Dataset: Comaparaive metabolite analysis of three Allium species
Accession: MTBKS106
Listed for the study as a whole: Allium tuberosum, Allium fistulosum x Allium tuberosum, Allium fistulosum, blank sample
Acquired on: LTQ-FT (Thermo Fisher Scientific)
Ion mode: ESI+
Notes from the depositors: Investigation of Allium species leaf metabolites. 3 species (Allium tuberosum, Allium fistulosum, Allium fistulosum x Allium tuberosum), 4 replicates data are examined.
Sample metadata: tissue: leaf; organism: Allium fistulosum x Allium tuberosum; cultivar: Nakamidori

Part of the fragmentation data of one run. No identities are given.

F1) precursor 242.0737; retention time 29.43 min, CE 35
peak 224.164 10000
peak 214.176 8418
peak 239.223 5283
peak 201.006 4912
peak 204.106 4114
peak 169.979 3352
peak 212.130 3181
peak 172.216 3066
peak 185.236 2703
peak 196.092 2644
peak 200.183 2546
peak 198.070 2366
peak 225.156 2264
peak 219.942 1964
peak 177.940 1633
peak 84.994 1581
peak 100.138 1091
peak 219.092 1075
peak 196.782 1019
peak 179.142 981
peak 220.798 857
peak 232.049 734
peak 144.185 644
peak 114.047 602
peak 117.023 594

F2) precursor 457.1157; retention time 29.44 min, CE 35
peak 320.921 10000
peak 413.077 7485
peak 260.939 7217
peak 396.887 4111
peak 439.184 1804
peak 371.154 1504
peak 441.021 1353
peak 366.971 1310
peak 243.081 1171
peak 217.056 1151
peak 410.913 1149
peak 276.925 950
peak 231.056 897
peak 442.020 789
peak 175.068 765
peak 219.094 643
peak 438.481 590
peak 291.059 430
peak 318.910 410
peak 259.119 318
peak 420.866 307
peak 440.391 301
peak 425.707 265
peak 201.022 262
peak 302.971 262
peak 301.852 254
peak 187.103 214
peak 195.176 203
peak 228.987 202

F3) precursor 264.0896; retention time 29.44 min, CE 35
peak 248.976 10000
peak 246.121 1027
peak 218.051 777
peak 222.978 598
peak 235.832 537
peak 247.012 496
peak 119.152 308
peak 245.069 241
peak 251.202 223
peak 181.165 204

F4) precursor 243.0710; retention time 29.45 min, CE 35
peak 225.163 10000
peak 199.075 4001
peak 201.832 3352
peak 168.961 1641
peak 234.983 1555
peak 209.267 1390
peak 165.053 1245
peak 222.095 1199
peak 215.260 1078
peak 227.231 912
peak 228.256 802
peak 213.130 796
peak 146.886 753
peak 197.201 750
peak 207.021 698
peak 220.076 647
peak 149.045 622
peak 201.063 535
peak 121.024 490
peak 114.941 477
peak 221.199 466
peak 131.174 364
peak 123.122 352
peak 143.963 285
peak 154.830 239
peak 225.788 232
peak 117.066 213

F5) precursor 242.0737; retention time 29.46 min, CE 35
peak 224.038 10000
peak 220.919 4170
peak 234.114 2913
peak 213.933 2498
peak 204.111 2079
peak 210.128 1831
peak 198.159 1815
peak 170.108 1649
peak 216.214 1580
peak 209.144 1520
peak 187.988 1431
peak 226.090 1335
peak 140.170 1251
peak 206.032 1221
peak 167.995 1096
peak 207.093 1072
peak 236.940 984
peak 212.090 930
peak 156.061 930
peak 185.161 859
peak 109.113 699
peak 149.028 697
peak 152.939 559
peak 225.115 556
peak 102.087 536
peak 194.108 530
peak 199.084 474
peak 171.203 471
peak 218.839 445
peak 166.208 415
peak 86.039 356
peak 126.119 331
peak 174.928 331

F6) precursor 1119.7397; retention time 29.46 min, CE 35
peak 1086.267 10000
peak 993.281 7490
peak 1101.400 5142
peak 862.598 3923
peak 826.396 3535
peak 707.361 2861
peak 517.253 1827
peak 987.510 1637
peak 989.710 1615
peak 898.610 1515

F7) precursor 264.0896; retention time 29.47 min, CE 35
peak 249.024 10000
peak 254.927 703
peak 246.293 702
peak 235.796 643
peak 217.962 457
peak 251.069 319

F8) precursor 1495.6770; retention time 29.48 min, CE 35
peak 630.572 10000
peak 1394.932 8271

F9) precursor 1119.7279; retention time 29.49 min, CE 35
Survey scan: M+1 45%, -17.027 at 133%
peak 1101.670 10000
peak 1002.862 8589
peak 1050.373 6777
peak 1095.774 5430
peak 779.984 4626
peak 1071.073 3972
peak 1024.661 3533
peak 486.346 2942
peak 922.351 2803
peak 415.863 2234
peak 873.535 2118

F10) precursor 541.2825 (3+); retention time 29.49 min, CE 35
peak 736.651 10000
peak 491.377 1068
peak 509.739 1047
peak 525.688 618
peak 680.072 410
peak 497.978 348

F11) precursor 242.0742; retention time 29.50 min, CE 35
peak 224.286 10000
peak 204.136 7925
peak 170.210 6929
peak 213.989 6543
peak 232.807 6353
peak 200.902 5776
peak 220.785 5415
peak 183.120 4658
peak 228.084 4072
peak 206.077 3665
peak 168.179 3384
peak 219.057 3362
peak 212.231 3145
peak 234.049 2856
peak 151.191 2454
peak 164.187 2439
peak 172.221 1997
peak 159.130 1902
peak 95.082 1587
peak 200.043 1572
peak 199.046 1462
peak 182.033 1448
peak 98.093 1340
peak 179.924 1157
peak 93.116 1134
peak 196.230 993
peak 194.041 941
peak 165.994 903
peak 212.873 794
peak 221.837 753
peak 152.065 704
peak 108.087 570
peak 88.120 559

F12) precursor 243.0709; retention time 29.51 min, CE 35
peak 198.945 10000
peak 225.194 2517
peak 234.139 2083
peak 202.205 1489
peak 221.194 1146
peak 197.182 1053
peak 199.777 975
peak 215.131 703
peak 234.953 648
peak 212.113 591
peak 167.137 479
peak 212.886 466
peak 185.067 440
peak 216.049 387
peak 160.896 382
peak 191.975 344
peak 186.170 316
peak 196.227 304
peak 187.077 283
peak 189.219 247
peak 153.133 217
peak 130.094 209

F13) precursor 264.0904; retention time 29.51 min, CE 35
peak 248.986 10000
peak 245.939 639
peak 235.873 534
peak 236.853 261
peak 251.156 217
peak 191.967 210
peak 223.108 204
peak 250.111 203

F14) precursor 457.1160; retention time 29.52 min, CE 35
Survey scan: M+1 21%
peak 320.954 10000
peak 260.912 7378
peak 413.027 6567
peak 396.921 3184
peak 242.981 1921
peak 175.110 1285
peak 366.884 1263
peak 217.047 1235
peak 230.912 1053
peak 371.122 878
peak 276.838 826
peak 219.033 714
peak 290.881 607
peak 302.919 454
peak 439.087 377
peak 258.939 347
peak 272.953 341
peak 201.047 296
peak 234.974 275
peak 319.003 245
peak 186.992 205

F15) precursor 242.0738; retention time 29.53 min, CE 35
peak 224.116 10000
peak 200.804 4182
peak 233.036 3384
peak 168.002 2903
peak 196.024 2031
peak 177.179 1837
peak 212.088 1794
peak 135.111 1781
peak 203.951 1742
peak 206.070 1617
peak 231.095 1613
peak 219.118 1364
peak 227.111 1306
peak 210.197 1165
peak 222.981 1157
peak 214.241 1146
peak 197.917 1110
peak 161.037 1052
peak 172.079 992
peak 169.086 959
peak 77.081 840
peak 225.053 782
peak 216.745 613
peak 129.997 565
peak 199.211 505
peak 164.207 478
peak 194.188 366
peak 107.105 242
peak 205.225 241
peak 140.016 206

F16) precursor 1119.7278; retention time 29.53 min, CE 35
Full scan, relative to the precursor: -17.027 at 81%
peak 939.920 10000
peak 762.271 5479
peak 985.383 4287
peak 1018.084 1154
peak 983.343 1152
peak 1104.447 1151

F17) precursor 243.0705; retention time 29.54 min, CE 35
peak 198.974 10000
peak 225.028 1973
peak 202.058 1383
peak 234.953 692
peak 171.074 620
peak 235.804 574
peak 213.114 540
peak 197.020 529
peak 207.164 415
peak 215.160 360
peak 223.984 343
peak 183.127 328
peak 201.092 320
peak 227.898 275
peak 229.764 266
peak 76.877 258
peak 161.088 209
peak 143.021 200

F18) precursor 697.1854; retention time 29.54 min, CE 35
peak 516.534 10000
peak 679.607 6040
peak 678.517 4587
peak 534.470 3625
peak 430.838 2435
peak 617.279 1917
peak 610.917 1794
peak 518.577 1714
peak 538.399 1555
peak 467.444 1554
peak 674.688 1355
peak 615.803 1276
peak 468.880 1157
peak 535.332 1122
peak 636.995 1019
peak 475.082 994
peak 392.321 993
peak 470.168 942
peak 476.183 869
peak 504.505 856
peak 633.264 831
peak 474.088 822
peak 521.388 811
peak 664.240 802
peak 558.671 786
peak 299.177 778
peak 512.472 771
peak 585.627 736
peak 251.238 712
peak 221.178 688
peak 525.093 684
peak 449.520 663
peak 543.870 663
peak 653.017 663
peak 245.124 643
peak 542.074 642

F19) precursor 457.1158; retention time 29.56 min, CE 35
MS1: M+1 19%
peak 320.892 10000
peak 260.967 7456
peak 413.019 6440
peak 396.978 3552
peak 242.895 1660
peak 366.986 1287
peak 175.074 1186
peak 217.033 1091
peak 231.001 997
peak 371.065 909
peak 276.947 878
peak 219.052 625
peak 302.868 579
peak 290.928 540
peak 439.099 356
peak 338.675 352
peak 273.004 316
peak 201.035 305
peak 259.003 281
peak 318.935 245

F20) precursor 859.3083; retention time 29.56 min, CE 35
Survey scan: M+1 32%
peak 841.484 10000
peak 628.482 9219
peak 785.448 8955
peak 723.497 8784
peak 736.926 7988
peak 821.442 7769
peak 801.585 5161
peak 843.961 4998
peak 852.040 4534
peak 587.227 4329
peak 389.375 4136
peak 708.369 3904
peak 439.152 3899
peak 804.348 3765
peak 813.283 3511
peak 715.451 3425
peak 728.350 3030
peak 660.834 2891
peak 585.773 2874
peak 603.401 2759
peak 746.706 2637
peak 320.788 2559
peak 711.856 2485
peak 475.154 2441
peak 614.543 2397
peak 599.589 2255
peak 842.541 2252
peak 309.176 2096
peak 648.566 2083
peak 565.008 2042
peak 763.434 2010
peak 463.406 1967
peak 376.915 1965
peak 542.724 1937
peak 296.202 1927
peak 744.365 1927

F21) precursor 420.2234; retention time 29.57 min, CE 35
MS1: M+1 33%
peak 408.190 10000
peak 396.231 6338
peak 374.080 5303
peak 410.991 5239
peak 283.877 5034
peak 398.050 2976
peak 382.471 2712
peak 407.102 2703
peak 249.088 1790
peak 364.751 1742
peak 397.191 1566
peak 404.104 1229
peak 404.727 977
peak 230.914 942
peak 370.297 922
peak 367.670 786
peak 198.875 729
peak 288.349 723
peak 368.401 704
peak 255.234 648
peak 392.065 620
peak 241.295 615
peak 409.065 566
peak 358.770 510
peak 398.888 471
peak 403.104 445
peak 340.798 428
peak 332.768 421
peak 371.250 402
peak 379.237 383
peak 374.962 370
peak 383.151 341
peak 378.310 337
peak 376.457 330
peak 282.254 307
peak 351.986 302

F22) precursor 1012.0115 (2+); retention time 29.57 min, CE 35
peak 973.686 10000
peak 922.278 8984
peak 854.542 8647
peak 1255.097 7998
peak 435.276 7856
peak 933.118 7681
peak 1161.941 7607
peak 993.965 7017
peak 1153.976 6602
peak 996.443 6392
peak 838.087 6274
peak 640.776 5537
peak 1200.275 5112
peak 815.269 4919
peak 510.094 4839
peak 784.423 4314
peak 993.354 4192
peak 539.389 3965
peak 952.981 3879
peak 673.234 3779
peak 1378.885 3726
peak 1145.245 3574
peak 793.441 3494
peak 950.433 3391
peak 857.895 3372
peak 1090.613 3059
peak 670.908 3022
peak 889.143 2993
peak 1051.476 2957
peak 609.530 2917
peak 691.567 2844
peak 595.211 2754
peak 874.741 2615
peak 448.398 2573
peak 693.342 2107
peak 644.242 2095

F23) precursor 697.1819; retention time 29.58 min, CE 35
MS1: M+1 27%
peak 516.515 10000
peak 679.249 4873
peak 681.380 3425
peak 563.256 2379
peak 651.310 2338
peak 621.195 1936
peak 609.893 1853
peak 611.029 1797
peak 262.084 1316
peak 661.163 1292
peak 396.339 1188
peak 617.234 1160
peak 687.233 1154
peak 623.108 1149
peak 534.485 1116
peak 471.142 1108
peak 595.474 1078
peak 476.907 967
peak 666.508 928
peak 664.306 916
peak 517.796 903
peak 425.381 889
peak 599.331 883
peak 662.246 833
peak 469.264 806
peak 475.050 775
peak 550.224 718
peak 358.142 633
peak 458.156 633
peak 622.102 633
peak 607.174 626
peak 455.017 618
peak 240.238 598
peak 416.178 582
peak 650.665 529
peak 583.739 517

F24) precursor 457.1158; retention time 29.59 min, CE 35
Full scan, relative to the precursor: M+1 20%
peak 320.871 10000
peak 260.897 6958
peak 412.959 5938
peak 396.974 2705
peak 243.050 1641
peak 174.996 1368
peak 217.046 1199
peak 366.967 1090
peak 371.137 1011
peak 230.907 955
peak 276.961 724
peak 290.953 620
peak 218.959 485
peak 303.013 458
peak 258.954 325
peak 439.033 277
peak 273.018 228
peak 200.905 214
peak 234.911 202

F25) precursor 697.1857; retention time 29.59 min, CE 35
peak 516.568 10000
peak 637.415 3696
peak 678.609 3506
peak 679.355 3367
peak 517.603 2803
peak 534.512 2698
peak 535.136 2517
peak 682.125 2333
peak 486.735 2257
peak 518.518 2229
peak 661.109 2119
peak 548.723 1807
peak 540.222 1776
peak 436.233 1722
peak 466.923 1721
peak 533.805 1669
peak 398.976 1565
peak 444.096 1533
peak 429.240 1415
peak 272.325 1327
peak 303.373 1289
peak 369.032 1138
peak 606.324 1113
peak 602.478 1111
peak 396.025 1039
peak 457.379 982
peak 530.072 962
peak 245.303 947
peak 638.919 920
peak 555.062 890
peak 434.431 839
peak 537.460 779
peak 663.616 779
peak 490.254 712
peak 527.856 706
peak 409.246 704

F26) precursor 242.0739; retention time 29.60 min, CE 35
peak 224.056 10000
peak 205.936 5415
peak 200.937 3491
peak 198.068 3228
peak 223.259 3086
peak 140.085 2766
peak 196.034 2281
peak 238.048 2279
peak 203.974 2245
peak 168.104 2036
peak 212.163 1840
peak 218.950 1694
peak 170.200 1691
peak 234.111 1508
peak 157.022 1409
peak 227.191 1340
peak 88.063 1161
peak 204.811 1135
peak 198.997 1058
peak 176.095 968
peak 148.075 832
peak 150.117 817
peak 154.096 724
peak 181.196 690
peak 129.093 645
peak 78.942 617
peak 210.053 568
peak 172.118 542
peak 109.119 520
peak 235.053 516
peak 144.020 459
peak 169.181 428
peak 186.211 350
peak 152.082 330
peak 156.095 303

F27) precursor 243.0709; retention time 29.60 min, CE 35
peak 199.092 10000
peak 225.242 2817
peak 201.866 2734
peak 234.260 1316
peak 159.090 820
peak 173.150 687
peak 222.221 624
peak 187.163 571
peak 200.098 429
peak 205.258 322
peak 197.184 303
peak 174.966 288
peak 119.138 281
peak 224.097 274
peak 115.963 208

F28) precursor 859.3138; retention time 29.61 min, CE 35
peak 840.521 10000
peak 717.933 9326
peak 783.047 8657
peak 803.607 8389
peak 842.077 7783
peak 739.926 5464
peak 813.707 5410
peak 660.337 5190
peak 611.417 5181
peak 828.862 4736
peak 696.362 4104
peak 527.024 3718
peak 841.305 3618
peak 719.982 3545
peak 697.277 3325
peak 812.457 3318
peak 655.972 3103
peak 815.181 3083
peak 775.627 2832
peak 698.369 2703
peak 425.197 2637
peak 815.890 2520
peak 846.460 2512
peak 761.188 2510
peak 409.304 2323
peak 615.239 2201
peak 586.974 2200
peak 483.666 2041
peak 684.190 1997
peak 845.624 1682
peak 830.289 1680
peak 702.914 1562
peak 773.240 1387
peak 439.141 1306
peak 682.115 1300
peak 287.196 1243

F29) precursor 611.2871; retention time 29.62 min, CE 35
peak 398.257 10000
peak 449.230 9834
peak 448.193 4685
peak 397.240 4268
peak 578.265 3308
peak 415.031 2620
peak 450.221 1693
peak 399.268 1613
peak 383.130 1542
peak 437.129 1392
peak 366.216 1360
peak 195.130 1327
peak 416.002 1094
peak 369.257 967
peak 384.233 906
peak 579.201 835
peak 236.157 750
peak 368.222 716
peak 436.168 645
peak 365.250 633
peak 196.186 551
peak 550.010 512
peak 237.222 458
peak 577.554 448
peak 593.261 421
peak 592.358 402
peak 289.232 371
peak 367.217 338
peak 551.102 248
peak 337.172 228
peak 435.237 223
peak 224.236 217
peak 438.159 208

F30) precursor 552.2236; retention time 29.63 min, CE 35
peak 522.077 10000
peak 355.093 6890
peak 367.104 4893
peak 385.072 1832
peak 213.079 758
peak 335.093 561
peak 201.019 329
peak 423.015 242

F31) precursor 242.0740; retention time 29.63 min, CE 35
peak 221.186 10000
peak 224.250 8892
peak 177.183 6494
peak 200.965 6318
peak 234.740 4224
peak 203.989 3789
peak 206.051 3472
peak 196.210 2944
peak 229.001 2522
peak 213.879 2512
peak 227.137 2306
peak 207.236 1920
peak 209.173 1686
peak 170.083 1530
peak 231.975 1508
peak 223.196 1475
peak 198.009 1426
peak 195.237 1277
peak 212.257 1021
peak 161.978 981
peak 155.202 811
peak 173.130 744
peak 114.053 649
peak 156.091 585
peak 165.194 550
peak 166.885 519
peak 167.953 482
peak 216.156 417
peak 176.157 384
peak 183.177 384
peak 218.903 350
peak 225.226 249

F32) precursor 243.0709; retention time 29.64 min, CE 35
peak 199.012 10000
peak 225.039 8130
peak 202.093 4438
peak 197.011 2303
peak 212.902 2031
peak 234.947 1881
peak 235.895 1399
peak 187.152 1144
peak 170.976 1055
peak 185.131 989
peak 220.049 963
peak 225.875 958
peak 229.240 950
peak 215.265 937
peak 211.097 847
peak 172.073 728
peak 216.229 695
peak 221.036 665
peak 200.254 634
peak 195.988 593
peak 115.103 538
peak 121.090 529
peak 139.132 523
peak 159.187 478
peak 186.164 346
peak 107.056 294
peak 154.031 224

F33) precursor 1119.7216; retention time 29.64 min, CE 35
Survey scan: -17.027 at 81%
peak 739.629 10000
peak 1103.911 6143
peak 983.058 5068
peak 922.453 4919
peak 951.812 3784
peak 850.453 3384
peak 1029.426 3013
peak 380.086 2827
peak 607.077 2693
peak 821.358 2404
peak 796.543 1958
peak 457.807 1862
peak 1102.014 959

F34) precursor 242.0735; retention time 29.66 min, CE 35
peak 225.244 10000
peak 224.219 7554
peak 219.049 6133
peak 198.058 5654
peak 226.099 5054
peak 213.867 4324
peak 203.914 3918
peak 158.147 3770
peak 186.045 3530
peak 157.081 3418
peak 166.938 3215
peak 88.122 2971
peak 197.173 2717
peak 227.247 2432
peak 221.767 2175
peak 196.102 2109
peak 211.145 2006
peak 168.111 1847
peak 209.862 1689
peak 172.193 1642
peak 188.241 1561
peak 212.836 1322
peak 84.900 1287
peak 233.852 1119
peak 206.224 957
peak 103.073 953
peak 199.098 792
peak 163.124 790
peak 215.221 707
peak 230.892 676
peak 166.056 670
peak 110.959 587
peak 179.880 582
peak 116.079 548
peak 182.173 505
peak 137.106 427

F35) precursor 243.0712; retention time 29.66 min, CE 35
peak 199.067 10000
peak 225.184 9160
peak 228.835 2542
peak 233.993 2520
peak 235.180 2103
peak 227.056 1583
peak 230.977 1447
peak 215.957 1429
peak 202.110 1329
peak 196.981 955
peak 222.053 747
peak 141.096 704
peak 183.223 647
peak 219.859 641
peak 169.847 618
peak 143.119 591
peak 201.156 571
peak 163.043 568
peak 72.937 348
peak 138.001 348
peak 175.116 321
peak 123.995 310
peak 171.112 271
peak 185.098 221
peak 113.041 206

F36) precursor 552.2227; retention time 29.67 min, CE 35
peak 522.138 10000
peak 355.149 6396
peak 367.140 5210
peak 385.010 1779
peak 335.128 783
peak 213.175 508
peak 201.230 404
peak 337.195 306
peak 368.160 274
peak 324.280 210

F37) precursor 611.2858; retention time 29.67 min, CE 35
peak 398.301 10000
peak 449.222 9131
peak 397.322 4211
peak 448.230 4021
peak 578.264 3621
peak 450.240 1904
peak 399.373 1575
peak 414.904 1289
peak 437.127 1266
peak 195.081 1213
peak 366.240 1212
peak 369.196 1016
peak 383.080 875
peak 579.254 857
peak 416.105 750
peak 236.166 634
peak 593.229 614
peak 365.217 602
peak 384.156 592
peak 436.186 589
peak 368.264 574
peak 196.120 486
peak 592.269 480
peak 237.211 412
peak 367.317 309
peak 549.911 308
peak 435.265 277
peak 289.149 263
peak 174.156 259
peak 381.341 234
peak 224.110 232
peak 551.124 211
peak 337.281 207

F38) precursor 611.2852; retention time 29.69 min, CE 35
peak 449.193 10000
peak 398.241 9878
peak 397.236 4365
peak 448.211 4253
peak 578.231 3408
peak 450.204 1713
peak 399.208 1604
peak 195.095 1346
peak 437.166 1283
peak 415.124 1191
peak 366.180 1187
peak 369.188 894
peak 383.192 815
peak 579.299 671
peak 236.172 635
peak 436.210 609
peak 416.121 533
peak 196.080 532
peak 365.237 517
peak 368.163 423
peak 384.195 421
peak 593.252 419
peak 367.176 383
peak 237.293 341
peak 435.256 319
peak 592.195 277
peak 414.464 272
peak 224.128 249
peak 174.180 248
peak 561.172 239
peak 550.130 238
peak 289.159 219
peak 381.229 217
peak 438.193 216

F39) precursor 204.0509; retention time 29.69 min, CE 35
peak 176.076 10000
peak 177.063 5459
peak 162.995 4492
peak 169.205 3821
peak 194.906 3740
peak 182.972 3657
peak 158.186 2480
peak 167.137 2277
peak 133.067 1932
peak 166.107 1790
peak 186.195 1429
peak 105.040 872
peak 185.069 782
peak 161.027 692
peak 160.088 646
peak 138.157 579
peak 98.064 419
peak 186.819 393

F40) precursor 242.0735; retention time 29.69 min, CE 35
peak 204.037 10000
peak 221.152 9526
peak 201.085 7090
peak 234.103 4998
peak 229.887 4663
peak 141.165 4434
peak 219.986 3997
peak 172.185 3667
peak 205.951 3538
peak 225.222 3469
peak 185.138 3384
peak 165.812 3271
peak 209.925 3250
peak 181.225 3159
peak 198.093 3157
peak 149.001 2883
peak 207.165 2764
peak 187.048 2629
peak 215.889 2460
peak 181.854 2422
peak 167.089 2291
peak 188.185 2200
peak 175.980 2074
peak 218.922 1849
peak 202.150 1505
peak 183.200 1390
peak 170.012 1052
peak 207.819 1051
peak 211.171 1047
peak 171.095 944
peak 197.176 881
peak 186.222 823
peak 236.102 767
peak 119.148 767
peak 143.124 764
